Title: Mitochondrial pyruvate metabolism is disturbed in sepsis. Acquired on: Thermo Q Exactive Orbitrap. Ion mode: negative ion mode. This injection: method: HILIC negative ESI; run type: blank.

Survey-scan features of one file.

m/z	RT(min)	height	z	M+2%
241.071	22.40	3.1e5	-	-
401.337	22.41	3.9e5	-	-
240.124	22.42	5.4e6	-	-
237.160	22.42	1.2e6	-	-
253.092	22.42	3.3e5	-	-
241.127	22.45	7.1e5	-	-
143.091	22.45	3.2e5	-	-
213.124	22.49	2.9e6	1	-
283.118	22.53	1.2e6	-	-
314.269	22.53	1.0e6	-	-
254.085	22.53	9.6e5	-	-
357.274	22.53	3.5e5	-	-
274.201	22.54	1.4e6	-	-
352.156	22.54	1.4e6	-	-
209.118	22.54	9.0e5	-	-
283.165	22.54	5.7e5	-	-
215.184	22.54	3.6e5	-	-
319.141	22.55	4.3e5	-	-
385.306	22.55	3.6e5	-	-
116.929	22.56	1.2e7	-	-
230.139	22.56	1.5e6	-	-
314.123	22.56	3.4e5	-	-
100.926	22.56	3.2e5	-	-
169.051	22.57	5.2e5	-	-
330.227	22.58	3.1e5	-	-
299.160	22.59	3.6e5	-	-
270.243	22.60	6.5e6	1	-
266.139	22.60	1.6e6	1	-
201.077	22.60	1.3e6	-	-
257.186	22.60	4.8e5	-	-
311.196	22.61	3.1e5	-	-
210.169	22.62	1.1e6	-	-
269.186	22.62	3.9e5	-	-
209.166	22.65	8.8e6	-	-
155.108	22.65	4.3e5	-	-
169.051	22.66	5.5e5	-	-
108.996	22.67	1.1e6	-	-
99.009	22.67	1.1e6	-	-
271.056	22.67	6.3e5	-	-
255.171	22.67	5.2e5	-	-
224.165	22.69	7.2e5	-	-
212.137	22.72	9.7e5	-	-
260.149	22.73	8.4e6	1	-
229.163	22.73	2.3e6	-	-
185.129	22.73	1.4e6	-	-
99.009	22.73	1.0e6	-	-
270.080	22.73	5.2e5	-	-
149.061	22.73	3.8e5	-	-
209.129	22.76	6.7e5	-	-
264.123	22.77	1.5e6	-	-
356.206	22.77	8.7e5	1	-
280.112	22.77	5.9e5	-	-
278.115	22.80	2.0e6	1	-
178.087	22.80	1.1e6	-	-
99.009	22.80	1.0e6	-	-
115.076	22.81	1.9e6	-	-
184.106	22.82	3.4e5	-	-
330.154	22.83	7.4e5	-	-
358.058	22.83	6.5e5	-	-
501.281	22.83	5.1e5	-	-
487.302	22.83	3.2e5	-	-
127.076	22.85	5.2e6	1	-
113.061	22.85	2.7e6	-	-
139.113	22.85	6.3e5	-	-
299.196	22.85	3.6e5	-	-
284.186	22.86	3.5e6	-	-
85.030	22.86	2.3e6	-	-
302.160	22.86	1.1e6	-	-
183.102	22.87	3.2e6	-	-
215.148	22.87	2.4e6	-	-
230.176	22.87	1.5e6	-	-
357.237	22.87	3.9e5	-	-
164.108	22.87	3.3e5	-	-
256.191	22.87	3.1e5	-	-
254.103	22.90	1.3e6	-	-
285.189	22.92	5.2e5	-	-
487.266	22.94	3.6e5	-	-
292.154	22.94	3.2e5	-	-
210.077	22.95	1.3e7	1	2
269.087	22.95	1.2e7	-	-
73.030	22.95	4.7e6	-	-
327.264	22.95	2.5e6	-	-
156.139	22.95	2.2e6	-	-
212.136	22.95	8.5e5	-	-
312.144	22.95	5.0e5	-	-
471.271	22.96	8.5e5	-	-
230.128	22.96	4.6e5	-	-
229.127	22.98	7.7e6	1	-
455.275	22.98	1.6e6	-	-
441.296	22.98	1.1e6	-	-
237.124	22.98	7.0e5	-	-
438.198	22.98	5.6e5	-	-
457.291	22.98	4.8e5	-	-
293.222	22.98	4.7e5	-	-
73.030	23.00	6.2e6	1	-
169.087	23.00	2.7e6	1	-
422.202	23.00	1.6e6	1	-
441.260	23.00	6.3e5	-	-
328.267	23.00	4.7e5	-	-
228.129	23.00	4.0e5	-	-
